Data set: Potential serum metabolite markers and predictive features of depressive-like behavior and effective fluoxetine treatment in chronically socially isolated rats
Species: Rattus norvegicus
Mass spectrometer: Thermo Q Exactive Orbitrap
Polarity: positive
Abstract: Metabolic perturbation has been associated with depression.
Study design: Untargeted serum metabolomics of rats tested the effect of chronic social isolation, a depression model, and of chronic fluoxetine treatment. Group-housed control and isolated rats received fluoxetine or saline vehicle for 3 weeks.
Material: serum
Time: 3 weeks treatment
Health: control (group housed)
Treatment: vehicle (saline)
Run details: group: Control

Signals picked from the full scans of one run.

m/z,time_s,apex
141.102,586,1.9e5
112.112,586,1.2e5
128.107,586,1.1e5
201.123,586,7.8e4
158.123,589,1.6e6
159.114,589,1.2e6
247.128,589,8.4e5
707.074,589,6.5e5
60.045,589,5.8e5
446.053,589,4.3e5
71.037,589,1.9e5
413.136,596,1.6e6
245.160,596,1.3e6
367.149,596,4.5e5
189.123,596,4.4e5
88.039,596,4.0e5
123.055,596,3.1e5
122.027,596,3.0e5
130.159,596,2.9e5
152.070,596,2.1e5
83.069,596,1.2e5
275.196,599,9.3e5
67.042,599,3.7e5
530.214,599,3.5e5
172.956,599,2.0e5
260.160,599,1.6e5
61.029,599,1.5e5
127.075,602,1.6e6
84.081,602,1.4e6
137.059,602,1.4e6
191.104,602,1.3e6
144.095,602,1.1e6
160.075,602,8.0e5
95.049,602,6.4e5
295.128,602,4.2e5
156.074,605,1.4e6
164.070,605,6.1e5
70.065,605,5.5e5
282.119,605,5.0e5
378.159,605,3.3e5
154.990,608,1.7e6
118.100,608,9.8e5
197.000,608,7.5e5
138.995,608,6.4e5
224.011,608,3.0e5
180.021,608,2.7e5
118.058,608,2.3e5
83.058,612,5.1e5
168.065,612,3.1e5
121.081,615,1.4e6
138.052,615,7.7e5
68.050,615,3.6e5
121.087,615,2.7e5
98.060,615,1.5e5
160.096,618,9.9e5
158.081,618,5.0e5
124.039,618,5.0e5
157.097,618,3.8e5
79.029,618,3.8e5
128.070,618,2.6e5
312.110,618,1.8e5
231.145,618,1.4e5
782.567,618,1.2e5
759.569,618,1.0e5
703.572,618,9.1e4
74.096,621,8.8e5
456.185,621,7.9e5
148.097,621,3.4e5
212.095,621,1.8e5
230.149,621,1.6e5
521.342,621,1.5e5
545.342,621,1.4e5
76.076,621,1.2e5
786.597,621,1.1e5
816.699,621,9.2e4
523.357,621,7.4e4
259.128,621,4.8e4
178.086,625,1.5e6
88.076,625,1.5e6
132.065,625,3.3e5
141.066,625,1.7e5
210.133,625,1.4e5
151.096,625,8.4e4
342.336,625,8.2e4
83.069,625,6.6e4
183.988,625,3.3e4
134.081,628,1.0e6
123.055,628,8.9e5
86.060,628,4.9e5
108.068,628,3.0e5
195.122,628,1.6e5
216.123,628,1.6e5
297.144,628,9.0e4
302.120,628,8.7e4
129.102,628,6.5e4
155.118,628,6.1e4
126.066,628,6.0e4
80.948,628,5.7e4
152.070,628,5.2e4
174.127,628,4.9e4
138.091,628,4.6e4
76.039,628,4.1e4
103.086,628,4.1e4
124.076,628,3.9e4
228.195,628,3.8e4
212.149,628,3.6e4
87.100,628,3.5e4
62.060,631,1.2e6
105.042,631,5.7e5
280.138,631,5.5e5
146.117,631,2.5e5
194.117,631,2.5e5
196.096,631,1.4e5
215.139,631,1.2e5
114.055,631,5.9e4
760.578,631,5.2e4
213.123,631,4.7e4
82.065,631,4.3e4
267.171,631,3.6e4
92.110,631,3.2e4
74.096,635,1.6e6
259.092,635,7.1e5
262.128,635,4.5e5
79.989,635,3.2e5
168.038,635,1.2e5
220.088,635,9.0e4
96.044,635,5.6e4
181.988,635,3.4e4
167.045,635,3.2e4
143.081,638,6.2e5
146.081,638,5.1e5
158.040,638,2.1e5
146.165,638,1.2e5
88.112,638,8.5e4
82.042,638,6.2e4
131.162,638,4.8e4
240.105,638,4.3e4
247.128,641,4.1e5
67.042,641,3.0e5
534.294,641,1.6e5
85.027,641,1.4e5
60.080,641,1.2e5
106.052,641,6.9e4
102.091,644,1.2e6
103.039,644,1.2e6
144.065,644,4.2e5
212.956,644,3.8e5
112.896,644,3.4e5
162.097,648,1.0e6
294.843,648,1.0e6
284.029,648,9.4e5
162.125,648,8.7e5
546.727,648,8.3e5
462.765,648,7.3e5
140.995,648,7.0e5
162.130,648,6.6e5
162.168,648,5.9e5
166.950,648,4.9e5
367.990,648,4.5e5
162.094,648,4.1e5
210.882,648,4.0e5
274.873,648,3.9e5
162.144,648,3.9e5
126.921,648,3.8e5
220.901,648,2.8e5
162.078,648,2.3e5
162.085,648,2.3e5
136.940,648,2.1e5
358.834,648,2.1e5
80.987,648,1.8e5
280.818,648,1.5e5
114.893,648,1.4e5
81.046,648,1.1e5
276.870,648,9.9e4
442.796,651,2.3e5
233.078,651,2.0e5
190.912,651,1.9e5
85.067,651,8.6e4
100.112,651,7.7e4
83.040,651,6.6e4
380.878,651,5.8e4
247.140,654,1.6e6
267.109,654,8.4e5
144.982,654,7.7e5
162.136,654,3.4e5
162.165,654,2.5e5
106.950,654,1.5e5
122.096,654,6.7e4
134.081,657,2.7e5
104.107,661,1.4e6
123.085,661,9.6e5
184.094,661,2.7e5
158.094,661,2.1e5
146.165,661,1.1e5
126.091,661,7.3e4
155.118,661,5.5e4
144.982,664,9.8e5
141.113,664,7.5e5
130.159,664,5.3e5
129.066,664,3.3e5
138.995,664,2.0e5
142.086,664,1.5e5
275.159,664,1.2e5
69.045,664,9.3e4
96.044,664,7.3e4
180.021,664,7.2e4
125.107,664,7.1e4
171.076,667,1.2e6
88.076,667,6.0e5
207.057,667,5.7e5
60.056,667,3.9e5
442.170,667,3.9e5
138.055,667,3.2e5
108.068,667,3.2e5
88.039,667,2.7e5
229.142,667,2.1e5
189.100,667,1.8e5
230.152,667,1.8e5
89.071,667,1.7e5
215.139,667,1.5e5
209.054,667,1.5e5
127.012,667,1.4e5
66.034,667,1.4e5
195.122,667,1.3e5
204.123,667,8.7e4
110.060,667,6.6e4
146.117,667,6.6e4
111.055,667,5.5e4
239.148,667,4.2e4
167.012,667,3.9e4
133.069,671,1.6e6
147.022,671,1.5e6
224.083,671,1.2e6
163.977,671,1.0e6
148.097,671,9.8e5
86.060,671,9.5e5
198.087,671,7.8e5
161.092,671,5.5e5
114.055,671,4.6e5
130.050,671,4.3e5
166.041,671,4.0e5
173.092,671,2.6e5
68.050,671,2.0e5
124.087,671,2.0e5
76.076,671,6.5e4
138.091,671,6.5e4
151.096,671,6.3e4
344.133,671,5.8e4
284.331,671,4.7e4
77.091,671,4.6e4
245.079,674,9.5e5
129.102,674,1.5e5
154.086,674,7.4e4
131.081,677,1.3e6
496.338,677,1.2e6
114.066,677,1.1e6
520.338,677,5.9e5
524.370,677,5.8e5
162.076,677,5.2e5
213.123,677,5.0e5
146.081,677,4.6e5
544.339,677,3.9e5
84.044,677,3.8e5
112.075,677,3.8e5
758.567,677,3.0e5
98.060,677,2.1e5
522.354,677,1.7e5
212.095,677,1.6e5
810.596,677,1.4e5
342.336,677,8.4e4
182.081,677,5.8e4
70.065,680,5.4e5
120.056,680,1.3e5
155.055,684,6.6e5
169.985,684,4.3e5
91.980,690,1.4e6
784.865,690,1.1e6
65.013,690,1.0e6
771.351,690,8.0e5
90.973,690,7.8e5
703.363,690,7.5e5
90.980,690,7.2e5
839.338,690,7.1e5
873.332,690,5.3e5
532.894,690,5.3e5
92.981,690,4.6e5
675.876,690,4.4e5
82.026,690,3.4e5
812.352,690,3.1e5
189.123,690,3.0e5
90.972,690,2.8e5
146.019,690,2.7e5
573.895,690,2.7e5
64.011,690,2.4e5
64.019,690,2.2e5
202.990,690,2.1e5
710.371,690,1.9e5
846.346,690,1.9e5
90.730,690,1.8e5
880.339,690,1.8e5
533.395,690,1.6e5
132.987,690,1.4e5
73.733,690,1.3e5
124.724,690,1.2e5
80.948,690,1.1e5
352.897,690,1.1e5
458.944,690,9.7e4
64.008,690,9.7e4
724.876,690,9.3e4
291.166,690,9.0e4
199.990,693,1.7e6
600.881,693,1.7e6
270.977,693,1.3e6
106.039,693,1.1e6
805.345,693,9.4e5
737.358,693,8.5e5
811.850,693,8.4e5
852.852,693,8.3e5
105.045,693,8.0e5
777.857,693,7.4e5
743.864,693,7.2e5
709.870,693,7.0e5
70.541,693,7.0e5
635.377,693,6.1e5
845.844,693,5.9e5
669.371,693,5.9e5
879.838,693,4.4e5
78.095,693,4.2e5
641.883,693,4.1e5
542.927,693,3.5e5
64.022,693,3.3e5
64.019,693,3.3e5
607.889,693,3.2e5
294.921,693,2.9e5
85.649,693,2.6e5
498.938,693,2.3e5
184.094,693,2.2e5
518.321,693,2.1e5
64.012,693,1.9e5
717.881,693,1.9e5
778.359,693,1.8e5
107.727,693,1.8e5
216.922,693,1.8e5
64.009,693,1.8e5
93.203,693,1.7e5
64.002,693,1.5e5
542.321,693,1.5e5
526.932,693,1.3e5
226.926,693,1.3e5
792.863,693,1.3e5
594.919,693,1.1e5
64.030,693,9.6e4
105.039,697,1.2e6
153.991,697,9.9e5
90.973,697,8.4e5
601.383,697,3.6e5
406.952,697,3.6e5
610.913,697,2.7e5
814.875,697,1.6e5
160.076,697,1.5e5
390.957,697,9.6e4
140.068,700,1.1e6
362.945,700,2.0e5
567.389,700,1.8e5
64.012,700,1.5e5
131.999,700,1.5e5
746.888,700,1.4e5
64.030,700,1.4e5
268.962,700,9.4e4
757.904,703,1.0e6
65.013,703,8.2e5
260.011,703,7.2e5
64.018,703,6.7e5
125.015,703,3.8e5
217.104,703,3.1e5
64.021,703,1.9e5
105.049,703,1.7e5
309.957,703,1.2e5
105.034,703,1.2e5
488.871,703,1.0e5
378.946,703,8.5e4
231.170,707,1.1e6
130.069,707,1.1e6
105.039,707,6.3e5
158.958,707,4.4e5
365.105,707,3.8e5
338.964,707,2.8e5
678.900,707,1.8e5
130.062,707,1.6e5
433.092,707,1.5e5
90.982,707,1.2e5
176.066,707,1.0e5
105.071,707,8.6e4
227.043,707,7.6e4
271.981,707,7.4e4
240.078,710,7.2e5
885.940,710,6.6e5
874.950,710,6.6e5
139.119,710,2.4e5
181.008,710,1.6e5
